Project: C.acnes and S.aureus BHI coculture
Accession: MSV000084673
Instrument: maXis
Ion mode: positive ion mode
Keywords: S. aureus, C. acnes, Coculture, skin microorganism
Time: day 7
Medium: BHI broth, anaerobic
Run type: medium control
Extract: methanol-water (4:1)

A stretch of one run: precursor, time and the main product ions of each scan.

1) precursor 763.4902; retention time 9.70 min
101.0695 : 96
111.0467 : 31
133.0862 : 41
177.1092 : 47
244.1256 : 34
261.1282 : 55
265.2500 : 50
287.1538 : 41
309.2787 : 999
310.2823 : 209
349.1852 : 41
393.2101 : 41
437.2282 : 39
481.2633 : 41

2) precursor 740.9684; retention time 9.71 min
133.0836 : 50
177.1131 : 44
243.1243 : 33
247.2412 : 32
265.2533 : 63
305.1580 : 45
307.2626 : 87
309.2791 : 999
310.2813 : 230
349.1812 : 62
393.2091 : 43
481.2587 : 47
525.2831 : 35
739.4588 : 36

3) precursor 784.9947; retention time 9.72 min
124.0867 : 208
125.0842 : 64
133.0846 : 56
177.1093 : 74
243.1257 : 34
261.1347 : 46
263.1412 : 36
307.2665 : 85
309.2786 : 999
310.2800 : 169
569.3214 : 36
569.4025 : 36
663.4451 : 62
665.4598 : 39

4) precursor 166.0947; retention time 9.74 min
103.0521 : 96
104.0566 : 67
108.0657 : 54
120.0784 : 338
122.0636 : 60
124.0876 : 999
125.0481 : 50
125.0848 : 59
132.0687 : 55
147.0925 : 78
149.0884 : 71
166.0912 : 112

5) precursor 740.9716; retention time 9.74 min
133.0856 : 111
229.1558 : 63
261.1333 : 41
265.2595 : 47
305.1580 : 54
307.2592 : 75
309.2787 : 999
310.2813 : 200
311.2817 : 49
331.1779 : 39
349.1858 : 52
437.2305 : 58
663.4505 : 37
739.4659 : 42

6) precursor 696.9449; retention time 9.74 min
109.0967 : 66
133.0835 : 115
135.1189 : 66
177.1126 : 112
244.1320 : 75
261.1294 : 94
307.2617 : 115
309.2780 : 999
310.2790 : 242
327.3417 : 68
393.2040 : 64
481.2602 : 55
565.5618 : 135
695.4260 : 95

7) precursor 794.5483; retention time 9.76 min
132.1019 : 237
136.0615 : 51
309.2802 : 154
439.2033 : 154
495.2672 : 598
496.2694 : 247
551.3289 : 856
552.3294 : 292
553.3373 : 74
607.3909 : 999
608.3956 : 412
609.4113 : 81
663.4517 : 702
664.4622 : 240

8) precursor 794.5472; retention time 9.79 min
132.1018 : 200
309.2797 : 45
439.2019 : 147
495.2641 : 755
496.2701 : 237
497.2667 : 55
551.3279 : 999
552.3321 : 357
553.3327 : 62
607.3911 : 866
608.3937 : 357
609.4028 : 83
663.4517 : 599
664.4555 : 225

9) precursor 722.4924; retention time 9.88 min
439.2023 : 199
440.2117 : 57
495.2658 : 999
496.2689 : 283
551.3279 : 863
552.3304 : 318
553.3325 : 73
607.3896 : 666
608.3948 : 264
609.3931 : 67
663.4536 : 347
664.4554 : 159
685.4343 : 938
686.4365 : 58

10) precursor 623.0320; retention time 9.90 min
289.9437 : 73
331.9529 : 96
351.9612 : 75
393.9703 : 207
413.9758 : 139
415.9728 : 133
455.9878 : 181
457.9832 : 66
475.9939 : 239
477.9888 : 396
540.0060 : 979
541.0096 : 111
558.0169 : 315
623.0323 : 999

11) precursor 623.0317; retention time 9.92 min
289.9429 : 68
331.9537 : 98
351.9604 : 93
393.9696 : 240
413.9771 : 150
415.9728 : 144
455.9880 : 190
457.9841 : 65
475.9935 : 214
477.9895 : 405
540.0063 : 999
541.0088 : 129
558.0165 : 322
623.0316 : 947

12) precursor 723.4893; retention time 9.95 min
439.2027 : 134
440.2069 : 43
495.2662 : 648
496.2690 : 196
551.3273 : 662
552.3328 : 257
553.3342 : 62
607.3899 : 477
608.3964 : 209
609.3958 : 62
663.4523 : 233
664.4570 : 118
685.4355 : 999
686.4393 : 234

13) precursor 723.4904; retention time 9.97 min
439.2056 : 171
440.2081 : 41
495.2657 : 791
496.2702 : 231
551.3286 : 681
552.3318 : 232
607.3898 : 482
608.3947 : 207
609.3981 : 52
663.4534 : 234
664.4593 : 111
685.4354 : 999
686.4385 : 287
721.5046 : 73

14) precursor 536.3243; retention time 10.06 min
99.0472 : 104
109.0992 : 118
118.0866 : 109
121.1043 : 162
281.2977 : 181
282.2793 : 999
283.2843 : 87
284.2945 : 97
299.3049 : 574
309.2766 : 879
310.2764 : 200
349.1848 : 120
391.1984 : 91
536.3233 : 783

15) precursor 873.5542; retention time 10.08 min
213.1564 : 13
309.2783 : 72
310.2818 : 65
311.2874 : 17
871.5943 : 5
873.5563 : 999

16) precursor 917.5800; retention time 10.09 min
125.0625 : 9
155.0698 : 8
177.1126 : 6
221.1323 : 5
243.1215 : 7
254.1060 : 8
309.2794 : 129
310.2823 : 112
311.2896 : 10
499.1570 : 6
896.6086 : 6
914.6640 : 6
917.5822 : 999

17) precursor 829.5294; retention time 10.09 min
165.1138 : 10
166.0935 : 14
167.0916 : 8
244.1299 : 6
309.2791 : 36
310.2809 : 41
311.2852 : 9
495.2689 : 5
607.3877 : 7
829.5277 : 999

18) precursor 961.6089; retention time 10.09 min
96.0887 : 12
155.0689 : 17
177.1143 : 17
221.1383 : 14
244.1254 : 21
254.0130 : 14
261.1316 : 11
309.2789 : 218
310.2821 : 169
311.2813 : 33
360.1810 : 11
378.1147 : 11
959.4712 : 14
961.6082 : 999

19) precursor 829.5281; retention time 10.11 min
165.1141 : 8
166.0940 : 16
167.0923 : 6
309.2783 : 39
310.2820 : 42
311.2850 : 11
829.5288 : 999

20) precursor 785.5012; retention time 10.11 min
124.0865 : 47
125.0819 : 18
283.2653 : 8
309.2787 : 33
310.2798 : 33
311.2842 : 9
495.2628 : 6
551.3267 : 9
552.3287 : 6
607.3909 : 11
608.3977 : 5
609.3959 : 6
663.4510 : 7
785.5014 : 999

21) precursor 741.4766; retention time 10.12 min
132.1040 : 5
283.2639 : 7
309.2805 : 30
310.2825 : 25
741.4761 : 999

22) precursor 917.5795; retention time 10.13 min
133.0861 : 35
135.1163 : 18
177.1113 : 44
291.2695 : 18
309.2782 : 750
310.2808 : 272
311.2889 : 30
353.3042 : 47
441.3559 : 27
900.6350 : 21
917.5808 : 999

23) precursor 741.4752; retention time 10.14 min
283.2624 : 16
299.0609 : 5
309.2794 : 21
310.2831 : 20
311.2852 : 8
741.4765 : 999

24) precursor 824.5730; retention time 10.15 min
133.0854 : 20
309.2785 : 999
310.2803 : 142

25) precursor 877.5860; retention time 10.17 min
133.0863 : 12
177.1111 : 10
309.2784 : 141
310.2821 : 84
311.2863 : 21
873.5536 : 47
874.5589 : 51
874.6390 : 6
875.5580 : 18
877.5858 : 999

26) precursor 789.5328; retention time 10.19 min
309.2786 : 53
310.2819 : 52
311.2838 : 12
785.5060 : 14
786.5070 : 18
787.5098 : 11
789.5325 : 999

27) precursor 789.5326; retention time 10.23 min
133.0866 : 5
309.2783 : 69
310.2830 : 61
311.2823 : 13
785.5019 : 16
786.5046 : 12
787.5118 : 8
789.5330 : 999

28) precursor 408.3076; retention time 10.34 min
136.0733 : 105
150.0904 : 309
164.0372 : 61
164.1054 : 75
169.0542 : 106
178.1178 : 453
206.1513 : 270
221.1740 : 71
224.1240 : 72
225.1232 : 63
226.0099 : 74
228.0864 : 68
250.1781 : 999
266.1690 : 308

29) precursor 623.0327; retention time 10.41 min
289.9435 : 63
331.9542 : 119
351.9602 : 87
393.9704 : 224
413.9769 : 141
415.9727 : 151
455.9860 : 192
457.9832 : 60
475.9926 : 234
477.9898 : 382
540.0049 : 999
541.0053 : 120
558.0171 : 359
623.0318 : 992

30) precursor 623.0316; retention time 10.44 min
289.9461 : 76
331.9553 : 109
351.9600 : 82
393.9708 : 210
413.9770 : 141
415.9713 : 126
455.9873 : 158
457.9830 : 51
475.9934 : 232
477.9888 : 381
540.0061 : 965
541.0085 : 134
558.0156 : 274
623.0319 : 999

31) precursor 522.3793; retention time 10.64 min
132.0998 : 165
149.0227 : 999
150.0260 : 136
167.0357 : 63
279.1555 : 21

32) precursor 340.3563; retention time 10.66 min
109.0981 : 44
116.1057 : 47
182.1251 : 48
189.1405 : 45
208.0943 : 54
208.2086 : 53
240.1276 : 45
255.1523 : 56
282.1873 : 48
294.1748 : 170
296.1802 : 49
338.2114 : 47
338.2852 : 83
340.3577 : 999

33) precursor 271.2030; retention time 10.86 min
98.0565 : 91
126.0902 : 215
140.1063 : 188
167.1225 : 179
168.1020 : 665
169.0876 : 278
179.1161 : 107
207.1495 : 525
212.1276 : 108
225.1584 : 999
226.1466 : 791
227.1478 : 215
254.2508 : 106
271.2016 : 157

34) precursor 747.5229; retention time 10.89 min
112.0498 : 37
120.0768 : 34
147.0770 : 34
183.1368 : 35
225.0421 : 33
227.1143 : 38
229.1589 : 33
245.1077 : 32
247.9878 : 74
281.2919 : 36
311.2883 : 84
312.2948 : 164
349.1955 : 33
747.5269 : 999

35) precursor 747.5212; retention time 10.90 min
120.0988 : 29
139.0720 : 35
192.1065 : 35
212.1117 : 30
229.1506 : 36
236.0843 : 31
237.1094 : 39
247.1065 : 34
311.2966 : 49
312.3023 : 31
327.1324 : 37
365.1229 : 31
379.1609 : 38
747.5252 : 999

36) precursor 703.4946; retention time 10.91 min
169.1180 : 37
182.0216 : 40
225.0426 : 44
246.1132 : 39
247.1114 : 42
299.0624 : 41
312.3021 : 86
341.3043 : 47
347.1366 : 40
355.0696 : 79
357.0634 : 57
398.2036 : 41
438.1935 : 35
703.4956 : 999

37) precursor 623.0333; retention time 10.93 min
331.9555 : 100
351.9580 : 106
353.9566 : 61
393.9694 : 174
413.9760 : 173
415.9726 : 137
455.9901 : 189
457.9833 : 67
475.9957 : 211
477.9899 : 346
540.0060 : 999
541.0091 : 120
558.0132 : 313
623.0339 : 944

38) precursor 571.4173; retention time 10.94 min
97.9930 : 69
217.1077 : 78
230.1086 : 58
257.1258 : 66
283.2601 : 83
284.1105 : 63
284.2939 : 102
285.2852 : 58
311.2918 : 54
312.3289 : 60
327.0965 : 72
569.3842 : 77
569.5909 : 88
571.4164 : 999

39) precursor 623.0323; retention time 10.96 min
289.9448 : 68
331.9530 : 135
351.9614 : 69
393.9709 : 232
413.9765 : 164
415.9731 : 132
455.9876 : 182
457.9864 : 99
475.9947 : 230
477.9898 : 421
540.0074 : 953
541.0124 : 104
558.0182 : 274
623.0336 : 999

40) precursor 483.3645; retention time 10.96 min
147.1145 : 56
148.9850 : 52
165.0533 : 54
168.1020 : 70
171.0758 : 52
195.0771 : 85
202.0627 : 54
293.1418 : 54
323.1890 : 52
338.0966 : 91
408.0704 : 55
481.3422 : 54
483.3654 : 999

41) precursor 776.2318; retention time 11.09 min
167.0537 : 206
223.0637 : 431
225.0412 : 139
285.0083 : 246
299.0616 : 567
300.0608 : 219
355.0693 : 999
356.0726 : 367
357.0699 : 174
359.0272 : 445
360.0308 : 130
371.1008 : 258
373.0802 : 195
429.0898 : 206

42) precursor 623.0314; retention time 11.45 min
331.9526 : 190
351.9590 : 107
373.9553 : 69
391.9762 : 79
393.9661 : 260
413.9759 : 229
415.9737 : 218
455.9847 : 196
475.9938 : 298
477.9890 : 370
540.0068 : 999
541.0139 : 121
558.0170 : 351
623.0312 : 845

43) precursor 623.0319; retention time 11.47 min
269.9381 : 69
289.9389 : 81
331.9540 : 137
333.9497 : 66
351.9593 : 87
393.9736 : 265
413.9742 : 110
415.9727 : 159
455.9876 : 165
475.9952 : 212
477.9887 : 283
540.0069 : 999
558.0162 : 275
623.0301 : 695

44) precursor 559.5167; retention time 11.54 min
164.9655 : 49
217.0750 : 83
226.0060 : 76
228.0952 : 57
232.0138 : 62
245.0823 : 61
246.0789 : 50
266.1152 : 64
298.0363 : 54
351.1777 : 47
369.3092 : 56
539.5140 : 47
557.4108 : 48
559.5188 : 999

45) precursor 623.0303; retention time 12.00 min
208.9672 : 98
331.9574 : 88
351.9602 : 108
391.9749 : 86
393.9638 : 200
415.9699 : 94
455.9876 : 261
457.9849 : 130
475.9904 : 328
477.9899 : 479
540.0075 : 999
541.0060 : 215
558.0188 : 269
623.0328 : 576

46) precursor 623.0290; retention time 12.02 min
287.9467 : 130
331.9525 : 128
351.9659 : 122
393.9759 : 238
413.9857 : 150
415.9762 : 183
455.9895 : 208
475.9945 : 227
477.9897 : 232
478.9675 : 96
540.0077 : 786
541.0051 : 141
558.0150 : 358
623.0287 : 999

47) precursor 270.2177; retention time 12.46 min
131.0691 : 46
139.1239 : 50
140.1079 : 207
167.1180 : 180
168.1014 : 544
169.0893 : 89
207.1456 : 260
208.1431 : 68
224.1262 : 267
225.1602 : 999
226.1447 : 477
227.1475 : 57
230.1435 : 65
270.2171 : 87

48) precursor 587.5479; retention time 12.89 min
182.0906 : 27
226.0117 : 34
233.0838 : 31
277.1085 : 42
333.1645 : 26
354.1038 : 29
437.2166 : 31
585.4138 : 32
587.5482 : 999

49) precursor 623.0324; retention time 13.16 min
289.9432 : 68
331.9524 : 125
351.9586 : 85
393.9709 : 238
413.9755 : 143
415.9720 : 133
455.9861 : 181
457.9821 : 63
475.9935 : 227
477.9877 : 369
540.0051 : 999
541.0075 : 102
558.0157 : 322
623.0317 : 961

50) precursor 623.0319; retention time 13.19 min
289.9426 : 61
331.9536 : 134
351.9605 : 81
393.9710 : 200
413.9767 : 138
415.9726 : 130
455.9864 : 234
457.9847 : 60
475.9926 : 199
477.9890 : 354
540.0051 : 950
541.0103 : 96
558.0158 : 300
623.0316 : 999

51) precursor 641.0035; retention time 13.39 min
97.0316 : 358
130.0479 : 329
156.0873 : 462
178.0524 : 425
201.1243 : 504
217.1312 : 391
226.1197 : 491
230.1096 : 537
388.0424 : 450
496.8334 : 341
498.8401 : 337
509.7194 : 337
602.0215 : 999
638.2857 : 370

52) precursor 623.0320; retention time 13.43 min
289.9447 : 56
331.9531 : 116
351.9597 : 79
393.9710 : 220
413.9763 : 143
415.9714 : 129
455.9874 : 185
457.9829 : 57
475.9927 : 208
477.9892 : 407
540.0060 : 979
541.0081 : 124
558.0162 : 305
623.0316 : 999

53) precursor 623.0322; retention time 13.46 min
289.9438 : 64
331.9531 : 120
351.9608 : 82
393.9707 : 222
413.9764 : 141
415.9725 : 149
455.9879 : 191
457.9848 : 62
475.9940 : 226
477.9892 : 380
540.0055 : 999
541.0082 : 129
558.0172 : 325
623.0319 : 975

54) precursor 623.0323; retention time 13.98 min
289.9421 : 61
331.9535 : 106
351.9620 : 90
393.9710 : 216
413.9767 : 140
415.9728 : 125
455.9879 : 190
457.9828 : 66
475.9943 : 202
477.9891 : 354
540.0057 : 974
541.0087 : 117
558.0167 : 329
623.0318 : 999

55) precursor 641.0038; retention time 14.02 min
103.0529 : 180
171.0747 : 180
230.0435 : 175
306.8925 : 178
327.1035 : 175
339.0919 : 211
355.0138 : 175
425.4576 : 186
458.3983 : 196
602.0266 : 999
603.0200 : 275
640.9987 : 259
